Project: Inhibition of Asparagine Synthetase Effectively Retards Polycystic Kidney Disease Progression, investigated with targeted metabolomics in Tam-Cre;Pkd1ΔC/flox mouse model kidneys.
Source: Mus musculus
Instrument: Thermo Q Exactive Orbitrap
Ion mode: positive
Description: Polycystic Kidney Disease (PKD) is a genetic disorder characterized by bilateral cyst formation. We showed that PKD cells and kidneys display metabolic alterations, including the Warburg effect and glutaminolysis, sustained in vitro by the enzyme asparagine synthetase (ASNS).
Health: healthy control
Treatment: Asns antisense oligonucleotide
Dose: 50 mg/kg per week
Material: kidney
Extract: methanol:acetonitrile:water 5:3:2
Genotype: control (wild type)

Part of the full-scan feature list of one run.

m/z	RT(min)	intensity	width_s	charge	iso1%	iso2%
499.371	2.86	1.8e5	2	2	60	-
286.229	2.86	1.5e5	2	-	-	-
530.324	2.88	1.1e5	3	-	-	-
83.060	2.88	1.5e6	1	-	-	-
477.358	2.88	1.8e5	2	2	49	-
163.098	2.89	9.6e5	25	-	-	-
670.309	2.90	2.5e5	2	1	32	-
653.283	2.91	1.3e5	2	1	34	-
96.068	2.93	3.1e5	3	-	-	-
748.528	2.93	4.5e5	28	-	-	-
584.473	2.93	2.3e5	4	1	40	-
256.264	2.93	2.4e5	2	1	20	-
540.447	2.94	5.2e5	4	1	34	-
496.421	2.95	8.2e5	4	1	29	6
501.376	2.95	2.7e5	4	1	27	-
452.395	2.97	1.0e6	4	1	24	-
457.350	2.97	7.0e5	4	1	25	-
282.279	2.97	2.2e5	2	1	24	-
408.368	2.97	1.1e6	4	1	28	3
413.324	2.97	5.5e5	4	1	23	-
672.526	2.97	1.3e5	2	1	41	-
391.342	2.97	2.1e5	4	1	26	-
369.297	2.98	3.8e5	4	1	22	-
628.500	2.98	1.7e5	2	1	43	-
364.342	2.99	4.8e5	4	1	20	-
687.456	2.99	1.5e5	3	3	104	-
700.479	2.99	1.4e5	3	3	116	-
685.804	2.99	1.7e5	2	3	162	-
330.246	3.00	5.1e5	2	1	13	-
672.780	3.00	2.1e5	2	3	105	-
123.079	3.00	9.9e5	4	-	-	-
671.128	3.00	3.3e5	2	3	114	-
100.063	3.00	3.2e5	1	-	-	-
115.050	3.00	2.8e5	4	-	-	-
584.473	3.00	2.7e5	2	1	35	-
108.068	3.00	1.7e5	4	-	-	-
101.035	3.01	7.9e5	3	-	-	-
125.071	3.01	2.4e5	3	-	-	-
76.039	3.01	2.3e5	6	-	-	-
96.056	3.01	1.9e5	3	-	-	-
656.453	3.01	4.2e5	2	3	114	-
658.105	3.01	3.3e5	2	3	85	-
640.195	3.01	2.8e5	7	1	57	-
749.531	3.01	2.1e5	26	-	-	-
709.151	3.01	1.7e5	2	3	110	-
723.826	3.02	1.1e5	2	3	101	-
641.778	3.02	6.3e5	2	3	122	-
540.447	3.02	4.6e5	2	1	26	-
643.429	3.02	3.7e5	2	3	108	-
710.803	3.02	1.1e5	2	3	101	-
694.476	3.02	2.5e5	2	3	96	-
738.507	3.02	2.5e5	14	1	47	-
709.820	3.02	1.2e5	2	-	-	-
140.082	3.03	2.0e6	3	-	-	-
627.102	3.03	8.0e5	2	3	92	-
628.754	3.03	4.9e5	2	3	90	-
96.068	3.03	3.9e5	3	-	-	-
114.074	3.03	2.8e5	3	-	-	-
501.376	3.03	1.4e5	2	-	-	-
496.421	3.03	3.9e5	2	-	-	-
696.128	3.03	1.3e5	2	3	139	-
615.730	3.03	1.2e5	2	-	-	-
679.800	3.04	3.0e5	2	3	101	-
630.406	3.04	1.2e5	2	3	95	-
681.452	3.04	1.9e5	2	3	110	-
612.427	3.05	9.2e5	2	3	88	-
614.078	3.05	5.8e5	2	3	94	-
665.125	3.05	4.5e5	2	3	101	-
909.623	3.05	1.4e5	2	2	77	-
616.065	3.05	1.1e5	2	3	84	-
110.020	3.05	1.8e6	9	-	-	-
597.751	3.05	1.2e6	2	3	106	-
599.403	3.05	6.3e5	2	3	101	-
650.450	3.05	4.3e5	2	3	96	-
652.101	3.05	2.9e5	2	3	99	-
666.777	3.05	2.8e5	2	3	101	-
887.610	3.05	1.8e5	2	2	85	-
356.262	3.05	1.7e5	3	-	-	-
413.324	3.06	2.1e5	2	-	-	-
601.055	3.06	1.4e5	2	3	143	-
583.076	3.07	1.0e6	2	3	96	-
584.728	3.07	6.2e5	2	3	109	-
635.774	3.07	6.0e5	2	3	85	-
637.426	3.07	3.9e5	2	3	90	-
865.597	3.07	2.2e5	2	2	85	-
586.379	3.07	1.6e5	2	3	103	-
110.522	3.07	1.4e5	2	-	-	-
639.078	3.07	1.2e5	2	3	105	-
568.400	3.07	1.0e6	2	3	99	-
570.052	3.07	8.8e5	2	3	90	-
364.342	3.07	2.6e5	2	1	17	-
571.704	3.07	1.7e5	2	3	118	-
846.062	3.07	1.5e5	2	2	68	-
621.099	3.08	6.9e5	2	3	94	-
622.750	3.08	3.8e5	2	3	108	-
843.584	3.08	3.1e5	2	2	101	-
369.297	3.08	2.9e5	2	1	23	-
922.631	3.08	1.1e5	2	2	69	-
824.048	3.09	1.6e5	2	2	79	-
814.572	3.09	1.3e6	3	1	56	16
553.725	3.09	1.1e6	2	3	102	-
606.423	3.09	8.8e5	2	3	87	-
555.377	3.09	7.0e5	2	3	110	-
780.552	3.09	6.2e5	3	1	39	-
832.583	3.09	6.2e5	3	1	44	-
821.571	3.09	4.5e5	2	2	82	-
608.075	3.09	4.5e5	2	3	101	-
840.588	3.09	2.0e5	3	1	51	-
804.552	3.09	1.9e5	3	-	-	-
557.028	3.09	1.5e5	2	3	95	-
347.316	3.09	1.2e5	3	-	-	-
609.727	3.09	1.2e5	2	3	101	-
830.568	3.09	1.2e5	4	1	56	-
756.552	3.10	4.2e5	3	1	47	-
900.618	3.10	1.8e5	2	2	84	-
790.573	3.10	1.4e5	3	1	56	-
539.050	3.11	1.1e6	2	3	102	-
591.748	3.11	1.0e6	2	3	96	-
540.701	3.11	8.2e5	2	3	85	-
799.558	3.11	7.7e5	2	2	106	-
802.035	3.11	3.8e5	2	2	80	-
878.605	3.11	2.3e5	2	2	103	-
228.196	3.11	1.6e5	2	-	-	-
429.373	3.11	1.2e5	8	-	-	-
140.082	3.11	1.7e6	2	-	-	-
123.079	3.11	1.1e6	1	-	-	-
593.400	3.11	6.8e5	2	3	101	-
167.093	3.11	2.4e5	3	-	-	-
542.353	3.11	2.1e5	2	3	101	-
100.040	3.11	2.0e5	5	-	-	-
117.066	3.11	1.5e5	1	-	-	-
110.522	3.11	1.5e5	1	-	-	-
115.087	3.11	1.3e5	6	-	-	-
578.724	3.11	7.1e5	2	3	92	-
74.060	3.11	5.5e5	11	-	-	-
780.022	3.11	4.4e5	2	2	75	-
856.591	3.11	4.0e5	2	2	79	-
580.376	3.11	1.9e5	2	3	93	-
777.545	3.12	1.1e6	2	2	90	-
577.072	3.12	1.0e6	2	3	87	-
526.026	3.12	7.3e5	2	3	76	-
524.374	3.12	6.9e5	2	3	97	-
527.678	3.12	1.6e5	2	3	109	-
859.069	3.12	1.2e5	2	2	111	-
755.531	3.13	1.6e6	2	2	75	-
562.397	3.13	1.3e6	2	3	85	-
101.071	3.13	1.1e6	12	-	-	-
564.049	3.13	8.0e5	2	3	100	-
758.009	3.13	5.2e5	2	2	102	-
834.579	3.13	3.7e5	2	2	128	-
565.700	3.13	2.5e5	2	3	80	-
522.436	3.13	2.4e5	2	1	32	-
456.405	3.13	1.3e5	12	-	-	-
513.002	3.13	1.2e5	2	3	107	-
97.076	3.14	1.4e6	4	-	-	-
111.092	3.14	1.0e6	4	-	-	-
112.087	3.14	6.7e5	8	-	-	-
70.065	3.14	4.5e5	1	-	-	-
511.351	3.14	3.7e5	2	3	105	-
509.699	3.14	1.8e5	2	3	92	-
837.056	3.14	1.8e5	2	2	73	-
114.103	3.14	1.3e5	7	-	-	-
551.025	3.14	1.8e5	2	3	78	-
547.721	3.15	1.1e6	2	3	86	-
549.373	3.15	7.1e5	2	3	82	-
812.566	3.15	5.2e5	2	2	89	-
815.043	3.15	2.0e5	2	2	88	-
496.675	3.15	1.6e5	1	3	53	-
733.518	3.15	1.7e6	2	2	77	-
144.982	3.15	9.7e5	4	-	-	-
534.698	3.15	7.5e5	2	3	76	-
533.046	3.15	7.1e5	2	3	78	-
735.996	3.15	6.8e5	2	2	73	-
793.030	3.15	2.7e5	2	2	84	-
790.553	3.16	8.0e5	2	2	91	-
536.350	3.16	1.8e5	2	3	96	-
711.505	3.16	1.8e6	2	2	71	-
713.983	3.16	6.2e5	2	2	82	-
521.674	3.17	1.7e5	2	3	55	-
771.017	3.17	3.8e5	2	2	77	-
768.539	3.18	9.4e5	3	2	91	-
520.022	3.18	3.4e5	2	3	98	-
518.371	3.18	1.8e5	2	3	56	-
110.522	3.18	1.5e5	3	-	-	-
142.134	3.18	1.2e5	5	-	-	-
689.492	3.19	1.4e6	2	2	77	-
691.970	3.19	5.7e5	2	2	78	-
749.004	3.19	5.9e5	2	2	96	-
667.479	3.20	1.9e6	2	2	64	-
746.526	3.20	1.3e6	2	2	91	-
669.957	3.20	6.3e5	2	2	87	-
774.544	3.20	3.6e5	26	1	55	-
568.340	3.20	1.4e5	6	1	37	-
672.435	3.20	1.2e5	2	2	53	-
110.522	3.21	1.4e5	1	-	-	-
645.466	3.21	1.7e6	2	2	76	-
724.513	3.21	1.6e6	2	2	76	-
647.944	3.21	6.0e5	2	2	70	-
726.991	3.21	6.0e5	2	2	70	-
702.500	3.22	1.2e6	2	2	82	-
